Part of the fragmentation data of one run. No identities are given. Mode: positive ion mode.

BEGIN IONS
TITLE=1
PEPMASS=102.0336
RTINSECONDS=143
79.018 100
84.959 26
88.023 88
90.021 28
97.028 31
END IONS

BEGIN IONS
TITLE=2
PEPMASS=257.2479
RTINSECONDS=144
89.067 59
95.081 86
122.108 89
141.972 59
153.126 100
164.897 60
179.038 74
200.030 63
210.814 100
215.966 57
229.035 63
234.066 64
238.123 61
251.943 74
END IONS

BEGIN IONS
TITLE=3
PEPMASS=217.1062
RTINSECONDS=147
105.034 43
113.960 29
155.066 32
158.088 45
158.992 37
160.984 32
173.105 49
188.978 32
193.991 29
194.942 35
194.978 34
195.050 43
204.082 33
217.106 100
END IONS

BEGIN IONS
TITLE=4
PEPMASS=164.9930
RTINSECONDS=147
84.956 45
105.943 41
110.019 50
123.044 39
124.084 67
128.027 67
128.106 39
139.983 40
140.030 49
140.982 100
141.168 49
141.979 91
142.984 63
143.991 51
END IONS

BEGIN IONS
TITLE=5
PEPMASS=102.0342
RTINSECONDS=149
79.019 43
84.958 32
88.023 100
88.913 10
89.039 24
91.029 21
97.027 100
100.034 4
100.109 3
END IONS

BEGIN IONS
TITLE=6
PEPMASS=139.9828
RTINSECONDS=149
82.026 26
95.089 22
97.969 25
99.930 22
113.964 27
116.967 46
122.031 12
126.972 18
127.971 13
129.978 20
139.983 100
END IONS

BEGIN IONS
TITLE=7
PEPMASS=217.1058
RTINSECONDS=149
101.060 23
105.034 22
112.985 22
146.965 13
171.006 20
177.067 29
178.996 23
179.060 20
184.998 8
191.004 17
193.009 16
194.950 19
214.080 9
217.106 100
END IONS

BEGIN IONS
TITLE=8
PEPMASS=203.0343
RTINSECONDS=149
84.959 39
120.975 30
133.991 36
138.985 47
139.985 32
142.960 60
143.995 40
144.990 43
159.996 48
160.984 100
161.969 47
162.006 63
197.013 34
200.981 31
END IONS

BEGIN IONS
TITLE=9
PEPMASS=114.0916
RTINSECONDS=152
113.964 26
113.992 7
114.092 100
114.118 25
END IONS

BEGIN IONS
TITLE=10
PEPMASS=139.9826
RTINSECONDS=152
82.027 33
91.027 20
98.951 9
98.983 20
116.964 16
119.024 20
122.060 13
126.963 18
139.982 100
END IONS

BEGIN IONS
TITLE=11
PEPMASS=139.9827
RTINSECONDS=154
80.949 33
82.027 60
98.953 24
110.079 31
113.059 34
115.968 29
116.963 27
118.110 8
120.979 17
123.143 27
125.963 24
129.025 48
131.889 28
139.982 100
END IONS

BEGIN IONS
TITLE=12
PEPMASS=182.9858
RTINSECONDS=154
97.967 41
113.964 41
127.037 47
130.979 43
131.973 75
140.027 54
141.911 48
141.958 82
141.981 45
142.974 80
159.970 100
163.944 48
170.001 41
182.984 46
END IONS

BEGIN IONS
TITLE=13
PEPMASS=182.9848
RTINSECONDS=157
97.969 95
98.971 40
109.971 46
113.962 47
115.984 91
117.980 39
131.975 37
140.953 54
141.957 65
141.980 45
145.956 43
159.970 100
162.004 41
177.978 40
END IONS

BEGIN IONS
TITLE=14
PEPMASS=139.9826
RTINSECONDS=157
82.025 35
95.909 2
98.955 29
115.976 13
116.966 11
117.969 6
120.981 12
121.970 18
126.960 25
139.981 100
END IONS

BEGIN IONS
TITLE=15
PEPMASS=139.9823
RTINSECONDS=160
82.024 50
88.025 21
97.028 40
97.994 15
98.957 15
100.988 15
108.018 29
109.037 24
112.973 25
115.906 18
116.963 20
121.970 21
127.991 15
139.981 100
END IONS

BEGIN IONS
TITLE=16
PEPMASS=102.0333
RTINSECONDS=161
79.018 35
79.101 5
84.959 6
88.024 100
88.085 2
91.027 7
97.028 32
99.028 6
100.030 5
END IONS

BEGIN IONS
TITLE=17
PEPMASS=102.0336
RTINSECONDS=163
79.017 63
84.957 12
86.944 3
87.865 8
87.999 13
88.023 100
88.049 11
88.062 4
88.096 4
97.027 41
97.112 14
100.030 14
END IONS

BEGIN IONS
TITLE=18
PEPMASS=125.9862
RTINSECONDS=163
84.959 100
108.045 32
108.902 16
123.994 14
124.051 15
END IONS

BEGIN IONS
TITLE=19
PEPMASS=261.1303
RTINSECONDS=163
105.038 27
144.003 24
159.986 26
172.985 27
176.943 37
186.119 26
203.033 50
204.040 35
204.853 19
219.997 30
232.075 22
238.067 28
259.115 23
261.134 100
END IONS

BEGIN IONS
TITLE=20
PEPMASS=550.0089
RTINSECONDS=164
115.959 66
116.961 46
339.936 51
342.926 50
469.827 66
485.154 47
510.006 100
519.502 55
522.946 46
528.000 45
530.514 53
535.505 61
537.532 69
542.160 54
END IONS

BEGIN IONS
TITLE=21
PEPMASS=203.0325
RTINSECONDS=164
87.044 34
100.994 28
101.952 35
131.975 35
142.981 32
143.996 100
160.971 33
162.009 29
163.005 50
177.104 41
179.003 35
180.021 40
185.079 37
193.053 25
END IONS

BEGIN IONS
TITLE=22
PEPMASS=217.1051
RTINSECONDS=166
87.042 31
93.077 29
97.994 35
105.038 32
128.980 31
162.006 26
176.055 43
176.934 28
193.949 31
198.973 32
199.007 26
201.011 33
202.143 27
217.105 100
END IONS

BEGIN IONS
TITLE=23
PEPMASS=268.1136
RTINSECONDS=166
79.054 37
81.068 38
101.062 30
130.990 34
138.904 25
143.974 30
170.958 38
185.951 29
186.115 100
210.147 26
227.001 32
240.931 43
245.041 23
268.117 97
END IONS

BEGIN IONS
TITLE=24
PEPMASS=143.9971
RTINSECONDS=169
84.957 30
97.993 58
99.044 54
102.976 39
103.957 22
111.035 54
121.965 31
122.017 100
125.984 43
126.949 47
END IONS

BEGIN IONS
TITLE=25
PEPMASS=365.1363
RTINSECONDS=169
169.051 33
172.139 38
178.042 36
220.069 28
232.084 35
238.081 29
247.050 25
264.899 35
295.082 26
304.892 29
307.116 62
325.938 27
338.106 28
365.136 100
END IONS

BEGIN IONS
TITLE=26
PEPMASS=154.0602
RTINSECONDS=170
84.934 4
112.975 4
121.045 3
122.993 3
127.036 14
128.960 4
129.053 5
130.010 5
136.052 5
141.051 9
150.059 5
151.036 8
152.043 6
154.060 100
END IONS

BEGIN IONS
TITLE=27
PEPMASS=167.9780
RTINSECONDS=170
84.960 39
98.955 37
109.955 31
116.964 94
121.975 45
123.117 46
126.070 41
139.988 31
141.058 46
143.997 62
149.966 47
162.010 32
164.987 41
167.979 100
END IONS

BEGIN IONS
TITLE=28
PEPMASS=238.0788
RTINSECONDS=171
101.954 19
115.115 19
125.983 14
151.041 22
156.065 17
169.043 23
172.100 14
177.019 15
178.998 19
215.934 25
219.952 24
220.950 18
231.948 24
238.080 100
END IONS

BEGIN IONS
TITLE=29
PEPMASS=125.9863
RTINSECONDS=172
84.960 100
97.990 21
98.992 28
102.012 28
103.935 31
107.038 37
107.933 18
107.976 24
114.838 3
124.051 28
END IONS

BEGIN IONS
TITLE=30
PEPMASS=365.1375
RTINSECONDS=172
169.046 45
173.053 23
209.129 32
218.075 25
220.071 75
238.080 71
238.098 34
251.091 33
282.898 29
307.112 100
308.122 29
331.221 30
349.026 25
365.139 75
END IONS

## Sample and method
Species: Pan troglodytes
Mass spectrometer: maXis
Preparation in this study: Skin swabs extracted; C18 reversed-phase LC-MS/MS, positive mode, maXis qTOF.
Study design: Skin swabs from Hadza people and from chimpanzees, plus environmental items such as repellents, were profiled by untargeted LC-MS/MS. The design compares skin of different body sites and species against control blanks.
Material: skin swab
Method: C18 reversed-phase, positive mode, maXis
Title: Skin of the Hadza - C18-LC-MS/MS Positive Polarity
